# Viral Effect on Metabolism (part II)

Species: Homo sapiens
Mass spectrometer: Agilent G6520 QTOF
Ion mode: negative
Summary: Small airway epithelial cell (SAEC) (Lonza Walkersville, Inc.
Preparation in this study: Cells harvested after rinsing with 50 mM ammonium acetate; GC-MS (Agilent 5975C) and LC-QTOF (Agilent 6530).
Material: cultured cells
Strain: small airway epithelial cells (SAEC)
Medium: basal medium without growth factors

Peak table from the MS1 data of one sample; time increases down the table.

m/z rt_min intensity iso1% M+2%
156.961 15.82 1.3e3 - -
608.384 15.82 1.2e3 - -
264.039 15.85 3.6e3 - -
287.024 15.85 1.7e3 - -
267.048 15.85 1.2e3 - -
162.970 15.85 1.1e3 - -
193.984 15.87 2.2e3 - -
531.093 15.87 2.1e3 - -
525.071 15.87 1.2e3 - -
267.043 15.87 1.2e3 - -
172.003 15.87 1.2e3 - -
475.302 15.87 1.1e3 - -
535.037 15.89 3.0e3 - -
171.066 15.89 2.3e3 - -
101.024 15.89 2.1e3 - -
138.979 15.90 2.1e3 - -
784.149 15.90 1.9e3 40 -
640.959 15.90 1.6e3 - -
853.074 15.90 1.4e3 - -
384.985 15.90 1.3e3 - -
78.960 15.90 1.2e3 - -
241.013 15.90 1.2e3 - -
609.011 15.92 3.1e3 20 -
282.022 15.92 2.9e3 - -
522.041 15.92 2.0e3 - -
706.992 15.92 1.4e3 - -
453.018 15.92 1.1e3 - -
489.278 15.94 1.8e3 - -
363.011 15.94 1.7e3 - -
118.942 15.95 3.3e3 - -
134.917 15.95 2.5e3 - -
307.077 15.95 2.1e3 - -
461.292 15.97 1.7e3 - -
363.007 15.97 1.6e3 - -
156.949 15.97 1.1e3 - -
288.953 16.02 1.3e3 - -
330.987 16.02 1.2e3 - -
270.938 16.02 1.1e3 - -
447.061 16.04 3.1e3 28 -
182.970 16.04 1.2e3 - -
463.035 16.05 2.5e3 - -
461.289 16.05 1.8e3 - -
609.354 16.05 1.5e3 - -
130.993 16.05 1.3e3 - -
445.286 16.05 1.1e3 - -
347.212 16.07 1.5e3 - -
304.170 16.07 1.2e3 - -
271.016 16.07 1.2e3 - -
489.282 16.09 2.0e3 - -
487.281 16.09 1.4e3 - -
271.083 16.10 1.1e3 - -
235.181 16.10 1.1e3 - -
330.981 16.12 1.1e3 - -
188.938 16.14 2.1e3 - -
450.311 16.14 1.9e3 - -
365.236 16.15 1.6e3 - -
391.249 16.15 1.3e3 - -
474.282 16.17 1.1e3 - -
275.103 16.19 1.3e3 - -
323.027 16.19 1.3e3 - -
338.066 16.20 1.8e3 - -
368.037 16.20 1.1e3 - -
276.222 16.22 1.4e3 - -
475.296 16.22 1.2e3 - -
489.277 16.24 1.8e3 - -
609.352 16.24 1.5e3 - -
226.992 16.24 1.2e3 - -
130.996 16.29 1.3e3 - -
226.994 16.30 1.8e3 - -
308.939 16.32 1.4e3 - -
475.302 16.32 1.2e3 - -
242.968 16.34 2.8e3 - -
369.001 16.34 2.7e3 23 -
132.998 16.34 1.3e3 - -
390.982 16.34 1.2e3 - -
253.073 16.37 1.3e3 - -
258.930 16.39 1.7e3 - -
204.972 16.39 1.3e3 - -
253.217 16.39 1.1e3 - -
477.328 16.44 1.4e3 - -
176.980 16.47 1.2e3 - -
489.274 16.52 2.0e3 - -
626.041 16.52 1.5e3 - -
375.179 16.52 1.4e3 - -
230.996 16.52 1.2e3 - -
533.256 16.54 1.1e3 - -
297.204 16.55 1.2e3 - -
275.107 16.57 1.1e3 - -
271.012 16.57 1.1e3 - -
448.270 16.60 1.5e3 - -
583.340 16.60 1.4e3 - -
391.254 16.62 1.3e3 - -
517.279 16.62 1.1e3 - -
156.952 16.64 1.5e3 - -
565.322 16.67 1.3e3 - -
375.181 16.67 1.2e3 - -
134.973 16.70 1.2e3 - -
450.310 16.72 1.5e3 - -
515.288 16.72 1.1e3 - -
418.250 16.77 1.3e3 - -
531.276 16.77 1.3e3 - -
297.202 16.79 1.2e3 - -
78.959 16.80 1.6e3 - -
272.088 16.80 1.5e3 - -
181.010 16.82 1.8e3 - -
339.038 16.82 1.6e3 - -
687.055 16.82 1.3e3 - -
655.106 16.84 3.1e3 25 19
186.997 16.84 1.7e3 - -
253.072 16.84 1.4e3 - -
237.092 16.84 1.4e3 - -
693.064 16.84 1.3e3 32 -
317.058 16.87 3.7e3 16 -
671.081 16.87 3.5e3 33 25
328.057 16.87 1.4e3 - -
307.076 16.89 1.5e3 - -
171.138 16.90 1.4e3 - -
983.998 16.90 1.3e3 - -
477.329 16.90 1.2e3 - -
271.082 16.92 1.2e3 - -
304.167 16.92 1.1e3 - -
448.270 16.94 1.5e3 - -
474.281 16.94 1.1e3 - -
608.378 16.94 1.1e3 - -
230.997 16.94 1.1e3 - -
365.231 16.95 1.7e3 - -
202.056 16.95 1.3e3 - -
419.268 16.97 1.1e3 - -
423.276 16.99 1.4e3 39 -
409.281 16.99 1.2e3 - -
591.335 17.02 1.6e3 - -
116.072 17.04 1.6e3 - -
608.383 17.04 1.5e3 - -
362.050 17.07 1.2e3 - -
176.932 17.09 1.1e3 - -
489.276 17.15 2.1e3 - -
176.981 17.15 1.1e3 - -
258.922 17.19 2.6e3 - -
365.231 17.19 2.1e3 - -
227.201 17.19 1.8e3 - -
423.280 17.19 1.5e3 - -
414.253 17.19 1.4e3 - -
624.407 17.20 1.4e3 - -
194.935 17.22 2.2e3 - -
448.274 17.22 1.2e3 - -
592.331 17.22 1.1e3 58 -
275.099 17.24 1.5e3 - -
463.284 17.25 2.0e3 - -
487.280 17.25 1.9e3 - -
489.274 17.27 2.4e3 - -
418.251 17.27 1.3e3 - -
291.100 17.27 1.2e3 - -
261.072 17.29 1.7e3 - -
375.179 17.29 1.4e3 - -
292.890 17.29 1.2e3 - -
419.268 17.29 1.2e3 - -
515.286 17.29 1.1e3 - -
180.994 17.29 1.1e3 - -
209.069 17.30 2.3e3 - -
229.047 17.30 1.7e3 - -
271.022 17.30 1.5e3 - -
255.025 17.30 1.4e3 - -
330.988 17.30 1.2e3 - -
269.040 17.32 1.6e3 - -
325.018 17.32 1.1e3 - -
625.399 17.32 1.1e3 - -
262.076 17.34 1.3e3 - -
420.258 17.35 1.2e3 - -
271.080 17.37 1.2e3 - -
599.378 17.39 2.2e3 - -
583.350 17.39 1.6e3 - -
475.301 17.39 1.4e3 - -
418.249 17.39 1.2e3 - -
289.073 17.39 1.1e3 - -
303.084 17.40 2.7e3 - -
419.274 17.40 1.3e3 - -
448.271 17.42 1.8e3 - -
253.073 17.42 1.3e3 - -
445.280 17.42 1.2e3 - -
460.304 17.42 1.1e3 - -
196.995 17.45 1.7e3 - -
132.998 17.45 1.5e3 - -
489.279 17.47 2.2e3 - -
517.281 17.47 1.2e3 - -
780.028 17.47 1.1e3 - -
263.037 17.49 1.9e3 - -
326.059 17.49 1.8e3 - -
404.232 17.49 1.1e3 - -
286.070 17.50 2.2e3 - -
342.035 17.50 1.3e3 - -
262.068 17.50 1.2e3 - -
490.302 17.50 1.2e3 - -
325.020 17.50 1.1e3 - -
391.250 17.52 1.7e3 - -
477.330 17.54 1.3e3 - -
304.169 17.55 1.5e3 - -
307.078 17.55 1.3e3 - -
176.930 17.55 1.1e3 - -
417.270 17.57 1.2e3 - -
365.234 17.59 1.7e3 - -
